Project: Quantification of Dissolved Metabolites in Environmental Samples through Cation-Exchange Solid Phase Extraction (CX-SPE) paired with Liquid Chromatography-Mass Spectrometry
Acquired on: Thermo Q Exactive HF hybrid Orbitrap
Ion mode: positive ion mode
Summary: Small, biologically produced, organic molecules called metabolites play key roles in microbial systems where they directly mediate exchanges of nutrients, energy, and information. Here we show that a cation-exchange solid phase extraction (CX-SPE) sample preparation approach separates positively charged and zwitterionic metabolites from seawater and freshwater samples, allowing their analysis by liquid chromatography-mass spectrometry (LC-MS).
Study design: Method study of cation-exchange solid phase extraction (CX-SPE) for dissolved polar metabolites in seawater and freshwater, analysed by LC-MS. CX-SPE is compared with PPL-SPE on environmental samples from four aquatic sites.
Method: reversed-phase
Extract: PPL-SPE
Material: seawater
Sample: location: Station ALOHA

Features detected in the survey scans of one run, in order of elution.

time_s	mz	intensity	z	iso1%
757	298.311	1.2e5	1	19
757	181.014	7.1e4	-	-
757	384.326	4.4e5	1	25
757	188.564	2.8e5	-	-
759	209.987	1.0e5	-	-
759	508.422	1.2e5	1	28
759	124.041	8.1e4	-	-
760	476.322	6.9e4	-	-
760	324.326	7.9e4	-	-
760	297.279	6.0e4	-	-
761	124.041	8.2e4	-	-
762	395.277	3.3e5	1	25
762	390.322	1.0e5	-	-
762	283.263	8.6e4	-	-
763	226.180	3.0e5	1	15
763	431.385	1.9e5	1	28
763	209.154	1.2e5	-	-
763	124.544	5.0e5	-	-
763	244.191	3.0e5	1	13
763	464.395	2.3e5	1	27
763	95.050	1.5e5	-	-
763	384.348	1.3e5	1	28
763	408.309	9.7e4	1	25
763	198.185	7.4e4	-	-
764	250.178	6.0e4	-	-
764	91.030	1.5e5	-	-
765	188.564	2.5e5	-	-
765	326.378	9.7e4	-	-
765	410.363	9.2e4	1	27
766	102.092	1.5e5	-	-
766	336.326	5.3e5	1	23
766	124.042	8.3e4	-	-
767	111.021	4.9e5	-	-
768	420.369	2.0e5	1	33
768	534.437	7.0e4	-	-
768	102.092	1.8e5	-	-
768	91.030	1.4e5	-	-
768	222.555	6.0e4	-	-
769	209.077	1.3e5	-	-
769	181.015	8.8e4	-	-
769	188.564	3.5e5	-	-
769	95.050	1.8e5	-	-
769	274.090	8.7e4	-	-
769	324.326	7.0e4	-	-
769	102.092	1.8e5	-	-
770	216.097	1.5e5	1	16
770	167.549	1.1e5	-	-
770	124.041	7.4e4	-	-
772	188.564	3.4e5	-	-
772	378.222	1.1e5	1	38
772	386.342	2.8e5	1	29
772	490.411	1.4e5	1	30
773	124.041	7.9e4	-	-
773	326.378	1.5e5	1	25
774	102.092	1.9e5	-	-
775	421.293	2.2e5	1	29
775	371.316	9.8e4	1	29
775	416.338	9.5e4	1	33
776	103.032	2.3e5	-	-
777	446.385	1.3e5	1	28
779	181.015	8.5e4	-	-
780	94.547	7.2e4	-	-
781	111.021	5.1e5	-	-
781	102.092	1.6e5	-	-
783	102.027	7.3e4	-	-
783	527.306	8.5e4	-	-
784	510.280	3.0e5	1	46
784	555.338	1.2e5	1	40
784	167.549	1.0e5	-	-
784	282.279	7.8e4	-	-
784	91.030	1.4e5	-	-
785	110.522	3.6e5	-	-
785	188.563	2.6e5	-	-
785	209.077	1.3e5	-	-
785	181.015	9.4e4	-	-
785	199.054	9.1e4	-	-
785	453.292	6.2e4	-	-
785	104.037	6.1e4	-	-
785	321.315	4.3e5	1	21
785	143.061	2.7e5	-	-
785	383.400	2.1e5	1	25
785	422.295	2.0e5	1	24
785	360.324	1.2e5	1	30
785	463.321	1.1e5	1	39
785	237.661	8.8e4	-	-
785	242.199	7.0e4	-	-
785	303.305	6.5e4	-	-
785	465.269	6.9e4	-	-
785	111.538	6.3e4	-	-
785	102.092	1.6e5	-	-
786	111.021	5.1e5	-	-
786	109.023	2.6e5	-	-
786	413.266	1.5e5	1	29
786	436.343	1.3e5	1	27
787	124.041	7.5e4	-	-
787	188.563	2.5e5	-	-
787	392.238	2.4e5	1	38
787	222.554	7.4e4	-	-
789	628.195	2.7e5	1	50
789	105.045	1.1e5	-	-
789	193.974	7.8e4	-	-
791	124.041	7.6e4	-	-
791	188.564	2.9e5	-	-
791	181.014	9.6e4	-	-
793	423.308	1.6e5	1	26
793	492.426	1.0e5	-	-
794	188.564	2.6e5	-	-
794	352.358	8.5e4	-	-
794	95.050	1.4e5	-	-
795	181.014	1.1e5	-	-
798	124.041	8.1e4	-	-
798	448.400	8.1e4	-	-
799	111.021	5.2e5	-	-
801	124.041	6.3e4	-	-
802	130.533	1.6e5	-	-
803	188.564	2.4e5	-	-
803	95.050	1.4e5	-	-
805	205.017	1.6e5	-	-
805	102.027	5.8e4	-	-
805	91.030	1.5e5	-	-
806	124.041	7.1e4	-	-
807	95.050	1.3e5	-	-
809	94.546	1.2e5	-	-
809	419.316	7.5e4	1	27
812	188.564	2.3e5	-	-
814	91.030	1.6e5	-	-
814	151.035	3.4e5	-	-
817	209.077	9.3e4	-	-
818	216.096	1.2e5	-	-
819	124.041	6.3e4	-	-
819	111.021	5.4e5	-	-
820	102.092	1.6e5	-	-
820	702.214	1.7e5	1	69
821	188.564	2.1e5	-	-
822	124.041	6.0e4	-	-
823	91.030	1.5e5	-	-
824	102.092	1.6e5	-	-
824	368.154	1.1e5	-	-
825	111.021	5.3e5	-	-
828	111.021	5.5e5	-	-
828	188.563	1.9e5	-	-
829	94.546	1.0e5	-	-
829	95.050	1.2e5	-	-
831	188.564	2.0e5	-	-
832	111.522	7.0e4	-	-
832	553.391	1.0e5	1	39
832	124.041	5.9e4	-	-
833	91.030	1.4e5	-	-
833	576.466	7.5e4	1	38
834	188.564	1.9e5	-	-
835	91.030	1.4e5	-	-
837	91.030	1.4e5	-	-
839	368.389	1.1e5	-	-
842	670.468	6.6e4	1	57
843	509.505	7.5e4	-	-
845	91.030	1.4e5	-	-
846	188.563	1.6e5	-	-
848	141.983	6.9e4	-	-
848	776.233	1.5e5	1	72
849	484.473	1.5e5	1	35
849	124.041	5.8e4	-	-
850	188.563	1.6e5	-	-
850	91.030	1.3e5	-	-
850	564.430	8.8e4	1	35
854	188.564	1.7e5	-	-
854	216.095	1.1e5	-	-
855	91.030	1.3e5	-	-
856	519.140	6.6e4	-	-
858	188.563	1.5e5	-	-
859	91.030	1.4e5	-	-
859	188.564	1.5e5	-	-
859	411.363	7.6e4	-	-
860	91.030	1.4e5	-	-
863	698.500	6.3e4	1	54
863	209.077	6.7e4	-	-
865	559.518	2.6e5	1	37
865	582.594	1.6e5	1	37
869	94.547	5.8e4	-	-
871	91.030	1.3e5	-	-
872	188.563	1.5e5	-	-
872	850.252	1.2e5	1	78
873	139.988	1.7e5	-	-
873	91.030	1.3e5	-	-
875	112.018	2.3e5	-	-
877	209.108	1.6e5	-	-
877	338.724	5.9e4	2	57
877	614.518	4.7e5	1	37
877	318.210	2.2e5	2	45
877	91.030	1.5e5	-	-
877	553.369	1.5e5	1	30
877	110.522	2.0e5	-	-
877	132.531	1.7e5	-	-
881	181.015	1.2e5	-	-
884	216.940	1.2e5	-	-
886	214.943	1.7e5	-	-
887	587.549	2.0e5	1	40
887	610.625	1.5e5	1	38
889	447.347	6.2e4	-	-
891	91.030	1.3e5	-	-
893	762.559	2.4e5	1	57
893	685.436	1.6e5	1	50
893	131.534	4.2e5	-	-
893	91.030	1.3e5	-	-
895	207.018	6.0e4	-	-
896	91.030	1.2e5	-	-
897	233.872	1.1e5	-	-
899	91.030	1.3e5	-	-
900	152.107	2.5e5	-	-
901	231.875	1.1e5	-	-
902	91.030	1.3e5	-	-
904	91.030	1.2e5	-	-
905	91.030	1.1e5	-	-
906	138.091	5.9e4	-	-
906	593.599	2.0e5	1	48
907	684.204	3.1e5	1	58
907	447.347	1.0e5	-	-
909	679.431	1.4e5	1	49
910	114.128	5.9e4	-	-
911	91.030	1.3e5	-	-
912	91.030	1.2e5	-	-
913	132.048	1.4e5	-	-
914	91.030	1.3e5	-	-
915	110.522	1.1e5	-	-
917	110.522	9.7e4	-	-
918	647.460	4.7e5	1	42
921	110.522	1.0e5	-	-
921	291.831	6.7e4	-	-
923	110.522	8.7e4	-	-
928	110.522	9.2e4	-	-
931	758.222	1.8e5	1	65
932	107.050	4.4e5	-	-
934	110.522	7.9e4	-	-
934	316.155	8.3e4	-	-
940	195.124	6.3e4	-	-
940	210.205	7.4e4	-	-
942	110.522	6.8e4	-	-
942	91.030	1.2e5	-	-
944	568.567	3.1e5	1	38
945	230.118	6.1e4	-	-
947	206.154	2.7e5	-	-
947	264.160	1.3e5	-	-
949	101.116	3.3e5	-	-
951	832.241	1.1e5	1	71
951	110.522	6.4e4	-	-
953	110.522	6.7e4	-	-
955	447.347	6.2e4	-	-
958	358.980	6.2e4	-	-
958	210.113	1.2e5	1	12
959	415.212	1.1e5	-	-
959	110.060	1.5e5	-	-
961	132.102	2.2e5	-	-
964	209.201	4.8e5	-	-
970	371.093	7.7e4	-	-
971	155.154	3.0e5	-	-
971	233.201	1.4e5	-	-
977	596.598	6.8e4	1	49
980	104.107	7.1e4	-	-
986	475.326	1.5e5	1	25
986	216.096	6.1e4	-	-
988	181.012	1.0e5	-	-
995	223.989	2.1e5	-	-
1005	824.771	1.0e5	1	64
1006	284.041	9.1e4	-	-
1006	268.064	6.7e4	-	-
1020	97.084	1.2e5	-	-
1022	162.907	9.5e4	-	-
1022	203.934	6.6e4	-	-
1022	852.802	9.1e4	1	64
1032	229.068	2.3e5	-	-
1033	187.126	2.8e5	-	-
1037	260.149	3.6e5	-	-
1044	203.121	7.3e4	-	-
1046	210.113	7.0e4	-	-
1061	214.180	1.0e5	-	-
1062	458.197	6.5e4	-	-
1062	432.239	1.1e5	-	-
1065	397.090	9.6e4	-	-
1066	250.178	1.4e5	-	-
1066	395.241	9.2e4	-	-
1066	437.194	6.1e4	-	-
1067	94.066	4.8e5	-	-
1069	122.097	3.9e5	-	-
1070	228.084	1.7e5	-	-
1070	241.173	9.1e4	-	-
1070	437.215	7.5e4	-	-
1070	250.090	6.3e4	-	-
1070	277.018	6.0e4	-	-
1071	365.230	8.6e4	-	-
1071	392.134	8.3e4	-	-
1073	455.095	7.2e4	-	-
1073	360.275	6.4e4	1	21
1074	450.140	7.8e4	-	-
1074	217.106	6.6e4	-	-
1076	146.980	2.8e5	-	-
1077	108.081	2.2e5	-	-
1077	214.122	8.3e4	-	-
1078	137.107	2.9e5	-	-
1078	101.108	2.4e5	-	-
1078	169.977	5.3e5	-	-
1078	114.092	4.5e5	-	-
1078	133.063	3.7e5	-	-
1078	173.082	3.6e5	-	-
1078	224.012	2.7e5	-	-
1078	178.991	2.5e5	-	-
1078	195.124	2.0e5	-	-
1078	247.167	1.8e5	-	-
1078	221.151	1.7e5	-	-
1078	258.147	1.6e5	-	-
1078	98.097	1.5e5	-	-
1078	230.140	1.4e5	-	-
1078	232.156	1.4e5	-	-
1078	185.082	1.1e5	-	-
1078	256.131	9.8e4	-	-
1078	244.131	7.9e4	-	-
1078	261.110	6.7e4	-	-
1078	286.141	6.5e4	-	-
1078	160.074	5.3e5	-	-
